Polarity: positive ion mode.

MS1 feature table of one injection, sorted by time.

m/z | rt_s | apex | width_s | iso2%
769.690 | 1037 | 1.4e1 | 5 | -
549.511 | 1037 | 4.0e1 | 9 | -
561.503 | 1038 | 4.7e1 | 5 | -
696.660 | 1038 | 4.3e1 | 5 | -
443.319 | 1038 | 3.8e1 | 4 | -
358.262 | 1038 | 9.1e0 | 5 | -
510.492 | 1038 | 4.0e1 | 10 | -
533.472 | 1038 | 2.9e1 | 6 | -
1348.876 | 1038 | 2.7e1 | 4 | -
513.508 | 1038 | 1.9e1 | 6 | -
740.704 | 1038 | 1.9e1 | 5 | -
742.718 | 1038 | 1.9e1 | 6 | -
658.623 | 1039 | 4.9e1 | 4 | -
545.456 | 1039 | 2.3e1 | 5 | -
493.445 | 1039 | 1.7e1 | 3 | -
631.583 | 1039 | 5.5e1 | 5 | -
614.538 | 1039 | 5.4e1 | 9 | -
399.312 | 1039 | 5.3e1 | 5 | -
615.548 | 1039 | 5.2e1 | 9 | -
666.668 | 1039 | 4.9e1 | 4 | -
601.517 | 1039 | 4.6e1 | 3 | -
728.672 | 1039 | 3.4e1 | 5 | -
102.129 | 1039 | 3.3e1 | 14 | -
489.344 | 1039 | 2.3e1 | 4 | -
774.536 | 1039 | 2.2e1 | 3 | -
158.965 | 1039 | 2.1e1 | 6 | -
366.323 | 1039 | 1.9e1 | 9 | -
701.409 | 1040 | 5.3e1 | 6 | -
638.646 | 1040 | 5.2e1 | 5 | -
844.637 | 1040 | 4.2e1 | 3 | -
1347.863 | 1040 | 2.2e1 | 3 | -
410.351 | 1040 | 1.7e1 | 3 | -
562.529 | 1040 | 5.8e1 | 5 | -
421.339 | 1040 | 2.8e1 | 4 | -
558.487 | 1040 | 2.6e1 | 4 | -
304.973 | 1040 | 1.7e1 | 7 | -
567.548 | 1041 | 4.9e1 | 6 | -
415.302 | 1041 | 2.3e1 | 3 | -
542.420 | 1041 | 1.5e1 | 4 | -
690.682 | 1041 | 5.8e1 | 8 | -
609.591 | 1041 | 5.2e1 | 4 | -
441.303 | 1041 | 3.7e1 | 6 | -
526.536 | 1041 | 3.6e1 | 5 | -
591.563 | 1042 | 5.7e1 | 4 | -
577.531 | 1042 | 4.7e1 | 5 | -
628.557 | 1042 | 4.4e1 | 6 | -
621.418 | 1042 | 2.2e1 | 6 | -
475.388 | 1042 | 1.8e1 | 5 | -
661.620 | 1042 | 5.0e1 | 6 | -
589.551 | 1042 | 4.3e1 | 5 | -
525.511 | 1042 | 3.4e1 | 7 | -
438.377 | 1042 | 2.6e1 | 4 | -
707.707 | 1042 | 2.3e1 | 5 | -
746.751 | 1042 | 2.2e1 | 5 | -
226.954 | 1042 | 1.8e1 | 11 | -
761.741 | 1042 | 1.2e1 | 5 | -
357.262 | 1043 | 4.2e1 | 22 | -
535.492 | 1043 | 3.9e1 | 6 | -
754.689 | 1043 | 2.8e1 | 3 | -
341.260 | 1043 | 2.0e1 | 4 | -
170.095 | 1043 | 1.7e1 | 7 | -
747.727 | 1043 | 1.5e1 | 3 | -
477.407 | 1043 | 1.5e1 | 3 | -
565.536 | 1043 | 5.4e1 | 17 | -
574.524 | 1043 | 4.6e1 | 3 | -
540.547 | 1043 | 4.5e1 | 4 | -
487.363 | 1043 | 3.7e1 | 4 | -
573.501 | 1043 | 3.4e1 | 5 | -
105.955 | 1043 | 1.0e1 | 2 | -
601.537 | 1044 | 5.8e1 | 6 | -
554.558 | 1044 | 5.6e1 | 6 | -
548.507 | 1044 | 5.5e1 | 17 | -
553.542 | 1044 | 4.8e1 | 13 | -
600.539 | 1044 | 4.7e1 | 4 | -
761.549 | 1044 | 1.4e1 | 4 | -
591.547 | 1044 | 5.8e1 | 6 | -
712.650 | 1044 | 3.7e1 | 6 | -
744.700 | 1044 | 3.6e1 | 4 | -
429.319 | 1044 | 3.2e1 | 3 | -
665.678 | 1044 | 3.2e1 | 3 | -
541.536 | 1044 | 2.4e1 | 5 | -
529.423 | 1044 | 2.1e1 | 5 | -
560.497 | 1045 | 4.1e1 | 3 | -
625.514 | 1045 | 3.8e1 | 4 | -
639.545 | 1045 | 2.8e1 | 4 | -
129.989 | 1045 | 2.6e1 | 28 | -
484.392 | 1045 | 2.1e1 | 5 | -
597.493 | 1045 | 2.1e1 | 4 | -
715.679 | 1045 | 1.6e1 | 5 | -
547.488 | 1045 | 3.5e1 | 9 | -
583.594 | 1045 | 3.1e1 | 6 | -
124.089 | 1045 | 1.4e1 | 5 | -
672.623 | 1046 | 5.2e1 | 3 | -
523.490 | 1046 | 3.3e1 | 6 | -
265.962 | 1046 | 2.8e1 | 8 | -
440.359 | 1046 | 2.6e1 | 7 | -
500.510 | 1046 | 1.7e1 | 4 | -
595.588 | 1046 | 5.4e1 | 3 | -
642.570 | 1046 | 4.8e1 | 4 | -
146.980 | 1046 | 3.9e1 | 4 | -
533.466 | 1046 | 3.3e1 | 4 | -
684.203 | 1046 | 3.1e1 | 5 | -
528.548 | 1046 | 2.3e1 | 6 | -
717.690 | 1046 | 2.2e1 | 6 | -
463.387 | 1046 | 1.3e1 | 4 | -
688.660 | 1047 | 4.9e1 | 4 | -
551.518 | 1047 | 4.8e1 | 8 | -
628.566 | 1047 | 4.2e1 | 5 | -
655.575 | 1047 | 3.6e1 | 4 | -
443.335 | 1047 | 3.5e1 | 14 | -
691.691 | 1047 | 2.4e1 | 4 | -
749.725 | 1047 | 2.3e1 | 6 | -
536.515 | 1047 | 5.4e1 | 9 | -
587.516 | 1047 | 4.8e1 | 18 | -
520.486 | 1047 | 4.1e1 | 6 | -
687.647 | 1047 | 3.9e1 | 6 | -
703.533 | 1047 | 3.3e1 | 6 | -
313.232 | 1047 | 2.6e1 | 11 | -
699.648 | 1047 | 2.3e1 | 3 | -
745.606 | 1047 | 1.9e1 | 4 | -
692.666 | 1048 | 5.8e1 | 5 | -
593.554 | 1048 | 5.3e1 | 3 | -
539.532 | 1048 | 4.2e1 | 7 | -
549.505 | 1048 | 4.1e1 | 12 | -
698.213 | 1048 | 3.6e1 | 6 | -
685.205 | 1048 | 2.7e1 | 6 | -
729.623 | 1048 | 2.4e1 | 5 | -
722.494 | 1048 | 2.1e1 | 3 | -
704.666 | 1048 | 5.2e1 | 4 | -
536.505 | 1048 | 5.1e1 | 5 | -
730.698 | 1048 | 3.9e1 | 11 | -
548.517 | 1048 | 3.8e1 | 4 | -
514.532 | 1048 | 3.4e1 | 5 | -
429.311 | 1048 | 3.1e1 | 6 | -
752.518 | 1048 | 2.6e1 | 4 | -
510.488 | 1049 | 4.7e1 | 3 | -
583.586 | 1049 | 4.1e1 | 3 | -
413.276 | 1049 | 3.3e1 | 4 | -
733.550 | 1049 | 3.2e1 | 5 | -
385.288 | 1049 | 2.4e1 | 5 | -
391.286 | 1049 | 2.0e1 | 6 | -
591.561 | 1049 | 5.7e1 | 3 | -
631.578 | 1049 | 5.0e1 | 8 | -
588.533 | 1049 | 5.0e1 | 11 | -
401.281 | 1049 | 4.6e1 | 8 | -
573.495 | 1049 | 4.5e1 | 3 | -
673.631 | 1049 | 3.7e1 | 7 | -
657.594 | 1049 | 3.7e1 | 5 | -
865.526 | 1049 | 3.3e1 | 4 | -
112.090 | 1049 | 2.7e1 | 4 | -
695.493 | 1049 | 2.7e1 | 6 | -
424.364 | 1049 | 2.0e1 | 3 | -
959.579 | 1049 | 1.5e1 | 6 | -
526.521 | 1050 | 5.1e1 | 8 | -
524.507 | 1050 | 4.6e1 | 5 | -
866.501 | 1050 | 2.5e1 | 3 | -
774.616 | 1050 | 2.1e1 | 6 | -
609.595 | 1050 | 5.3e1 | 7 | -
686.649 | 1050 | 5.1e1 | 5 | -
615.537 | 1050 | 4.8e1 | 5 | -
589.538 | 1050 | 4.6e1 | 8 | -
663.638 | 1050 | 4.4e1 | 4 | -
708.702 | 1050 | 3.4e1 | 4 | -
575.530 | 1050 | 3.3e1 | 4 | -
509.482 | 1050 | 3.0e1 | 5 | -
577.537 | 1051 | 5.2e1 | 7 | -
589.530 | 1051 | 4.9e1 | 6 | -
537.510 | 1051 | 4.1e1 | 7 | -
522.495 | 1051 | 3.7e1 | 14 | -
217.100 | 1051 | 2.6e1 | 3 | -
661.627 | 1051 | 5.3e1 | 5 | -
600.537 | 1051 | 4.5e1 | 5 | -
724.648 | 1051 | 2.6e1 | 5 | -
507.458 | 1051 | 2.2e1 | 6 | -
703.670 | 1051 | 2.1e1 | 5 | -
366.323 | 1051 | 2.1e1 | 3 | -
493.459 | 1051 | 1.5e1 | 4 | -
682.643 | 1052 | 5.2e1 | 6 | -
560.501 | 1052 | 4.5e1 | 7 | -
688.662 | 1052 | 4.2e1 | 6 | -
669.614 | 1052 | 4.1e1 | 10 | -
265.958 | 1052 | 2.6e1 | 3 | -
451.386 | 1052 | 1.6e1 | 6 | -
643.578 | 1052 | 4.6e1 | 4 | -
563.527 | 1052 | 4.5e1 | 5 | -
508.488 | 1052 | 3.7e1 | 5 | -
510.499 | 1052 | 3.7e1 | 6 | -
535.486 | 1052 | 3.2e1 | 4 | -
498.508 | 1052 | 2.4e1 | 4 | -
556.454 | 1052 | 2.1e1 | 6 | -
762.565 | 1052 | 1.4e1 | 4 | -
672.624 | 1053 | 5.1e1 | 6 | -
658.628 | 1053 | 5.0e1 | 5 | -
586.508 | 1053 | 4.4e1 | 9 | -
597.595 | 1053 | 4.3e1 | 9 | -
508.473 | 1053 | 3.0e1 | 5 | -
570.492 | 1053 | 3.0e1 | 5 | -
555.555 | 1053 | 2.4e1 | 4 | -
484.379 | 1053 | 2.3e1 | 3 | -
112.087 | 1053 | 2.2e1 | 8 | -
